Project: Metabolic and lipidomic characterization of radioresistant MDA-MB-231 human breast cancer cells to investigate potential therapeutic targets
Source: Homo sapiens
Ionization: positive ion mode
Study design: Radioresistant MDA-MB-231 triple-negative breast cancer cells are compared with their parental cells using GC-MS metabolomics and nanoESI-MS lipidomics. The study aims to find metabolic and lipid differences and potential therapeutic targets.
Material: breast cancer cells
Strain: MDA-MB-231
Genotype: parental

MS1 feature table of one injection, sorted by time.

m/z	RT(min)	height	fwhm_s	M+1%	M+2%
1056.0	0.50	1.9e4	5	-	-
1041.6	0.50	1.8e4	5	-	-
676.7	0.50	1.7e4	1	-	-
1041.2	0.50	1.7e4	4	-	-
599.5	0.50	1.7e4	2	-	-
763.3	0.50	1.6e4	3	-	-
1037.0	0.50	1.6e4	1	-	-
777.2	0.50	1.9e4	10	-	-
592.0	0.50	1.8e4	4	-	-
759.6	0.50	3.1e4	11	-	-
585.1	0.50	2.5e4	3	-	-
812.6	0.50	2.0e4	9	-	-
1043.3	0.50	2.0e4	3	-	-
782.2	0.50	1.9e4	2	-	-
641.2	0.50	1.8e4	3	-	-
643.5	0.50	1.8e4	2	47	-
843.3	0.50	1.8e4	3	-	-
640.1	0.50	1.8e4	3	-	-
1056.1	0.50	1.6e4	2	-	-
795.7	0.50	2.8e4	1	-	-
703.4	0.50	2.1e4	4	-	-
774.2	0.50	2.1e4	2	-	-
688.2	0.50	2.0e4	2	-	-
985.4	0.50	2.0e4	1	-	-
813.3	0.50	2.0e4	6	-	-
1040.0	0.50	2.2e4	3	50	-
810.7	0.50	2.0e4	2	-	-
616.7	0.50	1.9e4	5	-	-
615.3	0.50	1.8e4	1	-	-
831.1	0.50	1.7e4	7	-	-
671.0	0.50	1.7e4	2	-	-
598.8	0.50	1.6e4	5	-	-
612.0	0.51	2.8e4	5	-	-
596.1	0.51	2.4e4	7	-	-
564.2	0.51	2.3e4	12	-	-
537.1	0.51	2.2e4	6	-	-
522.2	0.51	2.2e4	4	-	-
562.6	0.51	2.2e4	1	-	-
580.3	0.51	2.1e4	5	-	-
1033.2	0.51	1.6e4	2	-	-
